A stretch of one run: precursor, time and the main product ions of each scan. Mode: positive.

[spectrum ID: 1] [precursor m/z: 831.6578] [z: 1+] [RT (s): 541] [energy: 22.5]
#|m/z|Int.
1|67.0596|3.1
2|88.1121|39.2
3|105.9651|2.6
4|184.0732|24.8
5|231.9557|2.9
6|327.0698|3.5
7|512.2696|3.0
8|577.5214|10.5
9|603.5339|100.0
END

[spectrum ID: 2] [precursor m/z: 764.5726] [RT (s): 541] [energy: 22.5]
#|m/z|Int.
1|60.0812|1.3
2|102.1277|100.0
3|184.0732|16.1
4|185.0775|6.1
5|186.0778|4.6
6|579.5308|1.2
END

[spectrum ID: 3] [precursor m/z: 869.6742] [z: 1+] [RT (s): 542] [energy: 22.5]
#|m/z|Int.
1|102.1277|100.0
2|168.1519|3.1
3|341.3055|12.9
4|576.8239|3.6
5|627.5352|59.6
6|718.3251|3.8
END

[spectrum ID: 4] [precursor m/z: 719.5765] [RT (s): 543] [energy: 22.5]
#|m/z|Int.
1|57.0702|1.3
2|71.0857|1.7
3|81.0699|2.0
4|83.0854|1.9
5|85.1012|1.1
6|95.0855|2.3
7|97.1012|1.7
8|109.1012|1.9
9|111.1168|1.1
10|123.1167|1.3
11|184.0733|31.1
12|185.0769|4.7
13|237.2214|1.1
14|239.2366|1.1
15|265.2530|1.1
16|266.2559|1.0
17|577.5190|8.9
18|578.5226|100.0
19|719.5775|2.3
END

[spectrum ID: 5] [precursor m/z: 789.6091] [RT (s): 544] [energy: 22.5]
#|m/z|Int.
1|86.0963|1.7
2|164.0082|1.7
3|184.0734|100.0
4|185.0768|33.9
5|186.0777|20.4
6|187.0806|2.7
7|604.5369|2.0
8|605.5486|2.0
9|649.5129|3.6
10|789.6113|8.8
END

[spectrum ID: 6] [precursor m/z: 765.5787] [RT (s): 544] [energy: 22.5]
#|m/z|Int.
1|60.0810|2.3
2|102.1277|100.0
3|103.1309|11.3
4|164.0084|1.0
END

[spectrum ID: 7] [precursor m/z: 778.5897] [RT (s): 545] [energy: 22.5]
#|m/z|Int.
1|65.9502|1.5
2|74.0965|2.9
3|95.0857|1.8
4|116.1434|100.0
5|184.0733|15.1
6|185.0778|4.5
7|186.0771|3.2
8|340.2847|1.0
9|593.5503|35.3
END

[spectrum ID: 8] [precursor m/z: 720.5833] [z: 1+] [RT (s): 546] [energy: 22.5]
#|m/z|Int.
1|86.0967|1.6
2|88.1120|1.0
3|109.1013|1.3
4|184.0733|100.0
5|185.0768|16.8
6|186.0784|7.7
7|577.5176|5.0
8|578.5209|7.5
9|579.5256|57.3
10|720.5869|23.1
END

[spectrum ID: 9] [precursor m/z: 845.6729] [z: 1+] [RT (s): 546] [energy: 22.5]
#|m/z|Int.
1|102.1277|100.0
2|153.0149|6.4
3|166.8635|6.2
4|182.0255|6.8
5|184.0733|27.4
6|488.6791|7.0
7|586.7124|6.6
8|603.5336|68.2
9|631.0137|8.2
10|760.2542|6.3
11|824.9138|8.3
END

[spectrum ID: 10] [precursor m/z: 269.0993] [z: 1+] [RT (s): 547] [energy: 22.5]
#|m/z|Int.
1|116.1433|1.6
2|149.0233|3.2
3|156.8558|1.6
4|269.0992|100.0
END

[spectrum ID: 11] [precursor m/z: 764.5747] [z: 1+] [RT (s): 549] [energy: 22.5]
#|m/z|Int.
1|60.0811|2.7
2|102.1277|100.0
3|184.0735|15.6
4|185.0772|4.5
END

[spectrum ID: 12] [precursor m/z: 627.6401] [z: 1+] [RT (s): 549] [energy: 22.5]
#|m/z|Int.
1|88.1121|100.0
2|522.5286|1.1
END

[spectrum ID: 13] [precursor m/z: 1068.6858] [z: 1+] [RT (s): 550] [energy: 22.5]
#|m/z|Int.
1|97.1012|1.9
2|170.0130|1.9
3|189.8713|1.9
4|192.9359|1.8
5|203.1045|1.7
6|247.2420|2.8
7|252.2694|17.1
8|264.2683|100.0
9|282.2793|11.7
10|364.3539|2.2
11|382.3651|7.3
12|616.6044|28.5
13|628.6026|98.3
14|630.6169|11.7
15|646.6127|81.2
16|808.6633|6.7
17|970.7184|24.6
END

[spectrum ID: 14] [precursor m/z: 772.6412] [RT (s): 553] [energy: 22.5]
#|m/z|Int.
1|81.0699|1.6
2|95.0855|1.6
3|98.0967|1.4
4|109.1012|2.0
5|184.0733|100.0
6|185.0770|12.9
7|196.0734|2.1
8|577.5180|11.4
9|603.5302|2.0
10|629.5498|3.9
11|630.5515|7.0
12|631.5565|54.0
END

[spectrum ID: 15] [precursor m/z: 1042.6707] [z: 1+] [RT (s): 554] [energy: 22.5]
#|m/z|Int.
1|78.0078|3.4
2|102.0371|3.2
3|122.0014|3.4
4|163.1010|3.8
5|171.0485|3.9
6|172.1752|4.0
7|181.1418|3.2
8|245.9801|4.6
9|252.2688|15.0
10|264.2687|91.6
11|282.2794|6.8
12|356.3493|4.4
13|464.9630|3.9
14|575.3802|3.6
15|590.5828|17.8
16|602.5872|100.0
17|604.5973|14.8
18|620.5975|83.0
19|716.8240|4.7
20|782.6416|4.3
21|816.8760|4.1
22|944.7084|30.4
END

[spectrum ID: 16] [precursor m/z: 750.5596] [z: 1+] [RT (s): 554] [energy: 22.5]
#|m/z|Int.
1|88.1121|100.0
2|184.0733|12.6
3|185.0769|4.1
END

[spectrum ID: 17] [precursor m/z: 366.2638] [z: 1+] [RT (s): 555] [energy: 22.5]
#|m/z|Int.
1|88.1121|100.0
2|91.2345|3.8
END

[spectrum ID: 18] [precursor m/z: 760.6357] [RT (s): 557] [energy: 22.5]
#|m/z|Int.
1|86.0963|1.4
2|184.0733|100.0
3|185.0766|1.5
END

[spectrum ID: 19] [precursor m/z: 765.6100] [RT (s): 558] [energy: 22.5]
#|m/z|Int.
1|60.0811|2.2
2|66.9342|1.8
3|71.0731|1.9
4|82.0358|1.7
5|102.1277|100.0
6|103.1311|12.1
7|121.0387|2.0
8|144.0011|2.0
9|164.0088|7.9
10|184.0734|75.5
11|185.0767|28.2
12|186.0770|19.3
13|224.8938|2.3
14|255.9219|2.0
15|266.7152|2.7
16|292.2677|2.0
17|375.3288|2.5
18|421.0965|2.3
19|431.6969|2.3
20|625.5093|3.8
21|765.6084|7.6
END

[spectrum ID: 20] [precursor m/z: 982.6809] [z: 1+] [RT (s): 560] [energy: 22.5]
#|m/z|Int.
1|153.8245|2.9
2|158.9489|2.4
3|613.2283|2.7
4|982.6794|100.0
END

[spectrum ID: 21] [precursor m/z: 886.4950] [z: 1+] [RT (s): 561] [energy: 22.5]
#|m/z|Int.
1|65.1232|2.0
2|66.7630|2.3
3|68.4051|2.2
4|76.1444|1.8
5|87.6085|2.3
6|87.6131|2.9
7|91.2358|8.4
8|91.3954|2.4
9|107.4569|2.2
10|113.7281|2.2
11|130.9659|2.3
12|788.5171|100.0
END

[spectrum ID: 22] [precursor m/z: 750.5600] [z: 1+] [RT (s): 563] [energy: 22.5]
#|m/z|Int.
1|88.1121|100.0
2|184.0742|3.5
3|191.0670|1.1
4|476.4980|1.1
5|581.0261|1.0
END

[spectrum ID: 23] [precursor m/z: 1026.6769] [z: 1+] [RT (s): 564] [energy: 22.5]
#|m/z|Int.
1|71.9053|2.1
2|82.1142|2.3
3|82.8744|2.1
4|252.2691|4.2
5|264.2685|100.0
6|282.2783|9.7
7|456.1674|2.2
8|586.5897|18.4
9|604.6028|65.9
10|766.6497|4.5
11|928.7082|23.7
END

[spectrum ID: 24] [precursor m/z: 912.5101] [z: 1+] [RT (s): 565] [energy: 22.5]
#|m/z|Int.
1|98.8838|1.8
2|129.1560|2.4
3|134.8814|2.2
4|393.9038|2.0
5|580.9464|2.4
6|814.5334|100.0
7|846.2025|2.5
END

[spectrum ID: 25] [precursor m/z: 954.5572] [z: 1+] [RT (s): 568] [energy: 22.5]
#|m/z|Int.
1|83.0854|7.3
2|86.9571|7.9
3|146.9817|11.8
4|470.0403|9.0
5|651.5375|63.0
6|651.6268|10.1
7|775.5226|44.9
8|834.5912|100.0
END

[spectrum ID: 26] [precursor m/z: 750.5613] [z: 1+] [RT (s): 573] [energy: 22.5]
#|m/z|Int.
1|67.0127|1.8
2|88.1121|100.0
3|198.1595|2.4
4|299.9164|1.9
5|397.0820|2.1
6|408.1054|2.1
7|431.1798|2.6
END

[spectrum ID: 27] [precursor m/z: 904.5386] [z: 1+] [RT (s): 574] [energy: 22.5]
#|m/z|Int.
1|82.0797|6.0
2|86.0966|8.0
3|146.9820|28.2
4|148.9103|6.3
5|177.0277|6.8
6|184.0728|49.4
7|202.1051|6.2
8|391.0942|7.8
9|601.5157|13.6
10|725.5062|45.4
11|784.5844|100.0
END

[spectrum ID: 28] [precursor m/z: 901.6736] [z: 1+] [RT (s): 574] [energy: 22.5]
#|m/z|Int.
1|184.0732|100.0
2|264.2670|2.6
3|454.1599|2.5
4|589.4374|3.4
5|633.7928|2.9
6|651.2864|2.9
7|722.5467|7.6
8|781.6117|11.7
9|788.6163|15.5
10|813.4694|3.3
END

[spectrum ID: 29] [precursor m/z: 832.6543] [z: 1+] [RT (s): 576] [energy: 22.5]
#|m/z|Int.
1|65.9284|1.8
2|98.9897|2.1
3|162.8716|2.0
4|183.9271|2.1
5|184.0733|100.0
6|335.8261|1.9
7|348.0747|2.4
8|427.9154|2.2
9|582.9962|2.1
10|588.7092|2.3
11|617.1727|2.4
12|626.7899|2.7
13|719.8103|2.1
14|775.7187|2.1
15|788.6164|15.1
END

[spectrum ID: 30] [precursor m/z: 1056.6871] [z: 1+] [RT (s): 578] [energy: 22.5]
#|m/z|Int.
1|85.0888|5.3
2|112.9936|4.9
3|154.9226|5.2
4|220.2309|4.9
5|259.9303|6.0
6|264.2687|79.5
7|282.2798|12.5
8|311.8660|6.4
9|370.3663|11.1
10|499.0580|5.3
11|604.6033|8.0
12|616.6028|100.0
13|634.6100|57.5
14|918.5547|6.6
15|958.7111|17.7
16|989.5317|7.6
END

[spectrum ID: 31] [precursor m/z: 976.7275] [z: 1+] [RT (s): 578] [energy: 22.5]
#|m/z|Int.
1|80.9180|10.5
2|264.2687|95.7
3|381.9537|10.1
4|424.3377|11.5
5|604.5979|16.5
6|616.6022|100.0
7|618.6162|15.8
8|634.6144|92.2
9|902.3695|11.5
10|924.6475|11.8
END

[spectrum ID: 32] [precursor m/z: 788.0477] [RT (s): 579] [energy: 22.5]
#|m/z|Int.
1|86.0964|1.3
2|184.0733|100.0
END

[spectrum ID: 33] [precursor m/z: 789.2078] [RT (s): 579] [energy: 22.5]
#|m/z|Int.
1|86.0963|1.5
2|184.0732|100.0
3|185.0767|3.8
END

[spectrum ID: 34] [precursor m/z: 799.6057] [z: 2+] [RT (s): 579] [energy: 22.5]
#|m/z|Int.
1|146.9813|3.9
2|181.3037|1.7
3|184.0733|100.0
4|185.0764|2.5
5|236.2373|2.8
6|264.2685|3.1
7|312.8308|2.3
8|360.3049|3.0
9|601.5791|19.7
10|605.5507|2.8
11|619.5854|12.3
12|627.5303|5.4
13|658.5798|9.3
14|734.9349|2.9
15|751.5239|21.8
16|781.6362|5.4
17|788.6163|29.5
18|810.5954|42.5
19|811.6026|10.3
20|917.3116|3.7
21|1001.0537|3.3
22|1295.8700|3.1
END

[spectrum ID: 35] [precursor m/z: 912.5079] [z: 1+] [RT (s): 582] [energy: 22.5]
#|m/z|Int.
1|185.0664|2.2
2|240.1276|1.9
3|281.8147|2.1
4|346.6687|2.2
5|440.4868|2.0
6|445.8643|2.0
7|645.8788|2.7
8|814.5327|100.0
END

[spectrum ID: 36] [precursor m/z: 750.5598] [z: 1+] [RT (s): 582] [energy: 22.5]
#|m/z|Int.
1|88.1121|100.0
2|102.1277|2.3
3|335.3124|2.3
4|354.3431|2.1
5|398.9973|2.7
6|479.1181|2.7
7|496.7924|2.6
8|511.5974|2.7
9|663.9922|2.5
END

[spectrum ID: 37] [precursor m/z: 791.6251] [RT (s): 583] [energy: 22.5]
#|m/z|Int.
1|86.0963|1.8
2|164.0080|3.7
3|184.0733|100.0
4|185.0768|27.8
5|186.0777|17.3
6|187.0807|2.2
7|651.5331|6.3
8|749.5026|2.0
9|791.6284|9.1
END

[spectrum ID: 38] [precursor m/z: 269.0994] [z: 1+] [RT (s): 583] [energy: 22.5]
#|m/z|Int.
1|51.3743|1.1
2|55.5877|1.2
3|57.6914|1.2
4|57.7202|1.2
5|60.4110|1.5
6|75.1398|1.1
7|75.4921|1.1
8|77.9087|1.1
9|89.4209|1.6
10|91.2315|8.6
11|91.2377|4.6
12|105.6866|1.3
13|149.0236|2.5
14|191.5916|1.6
15|201.5069|1.6
16|210.4204|1.6
17|214.3176|1.6
18|269.0993|100.0
END

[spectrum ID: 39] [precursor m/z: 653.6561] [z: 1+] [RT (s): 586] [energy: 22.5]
#|m/z|Int.
1|88.1121|100.0
2|264.2692|1.3
END

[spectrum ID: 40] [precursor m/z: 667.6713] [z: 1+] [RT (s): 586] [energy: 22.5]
#|m/z|Int.
1|60.0811|1.6
2|102.1278|100.0
3|264.2693|3.5
END

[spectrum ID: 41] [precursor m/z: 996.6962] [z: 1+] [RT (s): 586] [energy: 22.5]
#|m/z|Int.
1|91.2305|12.5
2|91.2370|27.5
3|166.6959|3.2
4|203.3900|3.5
5|230.4424|3.5
6|282.6047|3.0
7|791.4393|4.0
8|996.6953|100.0
END

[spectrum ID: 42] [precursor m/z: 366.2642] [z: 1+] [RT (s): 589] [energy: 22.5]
#|m/z|Int.
1|88.1121|100.0
END

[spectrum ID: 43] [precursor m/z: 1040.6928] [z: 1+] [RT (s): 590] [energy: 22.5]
#|m/z|Int.
1|80.1067|4.8
2|87.0035|5.1
3|127.1668|5.2
4|166.0348|5.8
5|230.1408|5.1
6|264.2686|100.0
7|282.2810|5.6
8|320.7713|6.2
9|407.7517|6.0
10|412.8391|5.7
11|432.3799|6.4
12|524.4262|5.6
13|600.6086|11.2
14|601.0701|5.7
15|618.6187|80.7
16|896.8835|6.0
17|942.7262|35.4
END

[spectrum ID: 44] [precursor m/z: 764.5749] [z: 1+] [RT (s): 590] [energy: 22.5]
#|m/z|Int.
1|56.9230|2.1
2|78.0007|2.3
3|88.1123|3.8
4|102.1277|100.0
5|184.0734|49.3
6|185.0769|10.7
7|185.9600|2.4
8|186.0777|2.8
9|555.1512|2.7
END

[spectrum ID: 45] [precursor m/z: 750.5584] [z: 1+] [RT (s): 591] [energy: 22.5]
#|m/z|Int.
1|88.1121|100.0
2|102.1276|1.6
3|184.0732|2.0
4|279.0346|1.6
5|392.9763|1.8
6|403.1447|1.7
7|559.7598|1.9
8|587.3961|1.7
9|608.5587|2.5
10|609.5588|8.4
END

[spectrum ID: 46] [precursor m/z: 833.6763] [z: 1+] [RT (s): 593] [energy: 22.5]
#|m/z|Int.
1|88.1121|41.5
2|102.0664|2.7
3|104.8772|3.1
4|184.0738|16.4
5|300.9188|3.1
6|504.0697|4.2
7|526.1615|3.4
8|605.5499|100.0
9|650.5825|4.1
10|774.5708|4.6
11|777.3563|3.4
END

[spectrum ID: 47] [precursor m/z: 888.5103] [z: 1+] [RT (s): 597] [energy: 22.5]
#|m/z|Int.
1|87.9809|2.8
2|88.1126|2.8
3|272.9716|2.7
4|341.3077|2.8
5|790.5317|100.0
END

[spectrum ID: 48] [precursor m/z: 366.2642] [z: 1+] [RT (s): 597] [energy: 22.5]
#|m/z|Int.
1|88.1121|100.0
2|91.2334|4.5
END

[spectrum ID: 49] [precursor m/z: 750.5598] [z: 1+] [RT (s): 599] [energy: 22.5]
#|m/z|Int.
1|58.9778|1.4
2|88.1121|100.0
3|102.1278|1.4
4|130.0744|1.6
5|181.9388|2.0
6|210.2220|1.9
7|335.9028|1.8
8|519.5011|2.1
END

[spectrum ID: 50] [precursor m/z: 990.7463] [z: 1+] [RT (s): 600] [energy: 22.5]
#|m/z|Int.
1|252.2680|5.4
2|264.2683|77.0
3|282.2794|10.5
4|301.1157|5.8
5|419.3566|7.0
6|541.4221|5.1
7|618.6162|9.3
8|630.6203|50.0
9|648.6301|100.0
10|666.6344|18.8
END

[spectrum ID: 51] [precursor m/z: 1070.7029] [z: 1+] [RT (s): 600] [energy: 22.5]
#|m/z|Int.
1|252.2699|27.1
2|264.2684|82.1
3|282.2791|8.6
4|284.1753|5.8
5|605.0336|7.4
6|618.6176|28.0
7|630.6180|100.0
8|632.6340|11.4
9|648.6275|80.4
10|972.7359|19.6
11|1047.8972|7.2
END

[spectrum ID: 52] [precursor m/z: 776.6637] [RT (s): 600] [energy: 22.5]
#|m/z|Int.
1|102.1277|2.2
2|184.0733|100.0
3|185.0771|9.3
4|186.0778|9.1
END

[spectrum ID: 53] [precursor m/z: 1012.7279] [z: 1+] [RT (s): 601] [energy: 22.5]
#|m/z|Int.
1|315.2209|2.2
2|631.5787|2.2
3|784.9114|2.6
4|872.1358|2.8
5|1012.7271|100.0
END

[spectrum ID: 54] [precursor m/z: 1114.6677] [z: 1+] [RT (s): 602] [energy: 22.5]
#|m/z|Int.
1|123.8530|3.7
2|149.0161|2.0
3|212.2612|2.6
4|354.0160|2.6
5|376.0515|2.8
6|487.2531|2.7
7|1114.6680|100.0
END

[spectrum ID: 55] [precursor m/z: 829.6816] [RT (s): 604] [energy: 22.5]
#|m/z|Int.
1|184.0733|100.0
2|185.0778|4.9
END

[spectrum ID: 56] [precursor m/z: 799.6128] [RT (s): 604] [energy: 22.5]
#|m/z|Int.
1|86.0964|1.2
2|184.0733|100.0
3|658.5853|7.8
END

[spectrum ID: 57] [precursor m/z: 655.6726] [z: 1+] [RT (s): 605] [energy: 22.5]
#|m/z|Int.
1|88.1121|100.0
2|550.5580|1.4
3|600.7178|1.3
4|651.3953|1.3
END

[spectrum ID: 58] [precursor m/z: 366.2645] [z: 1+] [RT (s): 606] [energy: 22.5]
#|m/z|Int.
1|88.1121|100.0
2|91.2321|2.5
END

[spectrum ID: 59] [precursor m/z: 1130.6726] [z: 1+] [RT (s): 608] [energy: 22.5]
#|m/z|Int.
1|78.0204|1.1
2|114.9481|1.3
3|382.2143|1.7
4|432.2581|1.6
5|437.2175|1.5
6|533.6224|1.8
7|1010.7128|100.0
8|1018.4414|1.8
END

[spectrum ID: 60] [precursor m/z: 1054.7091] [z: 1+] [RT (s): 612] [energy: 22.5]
#|m/z|Int.
1|94.9492|3.7
2|104.9646|3.4
3|252.2679|5.0
4|257.3157|3.9
5|264.2683|100.0
6|282.2797|6.9
7|291.2544|3.9
8|613.5739|4.0
9|614.6217|27.3
10|632.6335|77.4
11|794.6764|8.3
12|956.7234|17.8
END

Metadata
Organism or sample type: Homo sapiens
Mass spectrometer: Thermo Q Exactive Orbitrap
Study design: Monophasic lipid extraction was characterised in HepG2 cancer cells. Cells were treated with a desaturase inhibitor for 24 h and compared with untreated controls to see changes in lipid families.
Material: HepG2 cells
Method: Reversed phase; Acquity CSH C18 (100 x 2.1mm, 1.7um)
Treatment: untreated control
Time: 24 h
Strain: HepG2
Title: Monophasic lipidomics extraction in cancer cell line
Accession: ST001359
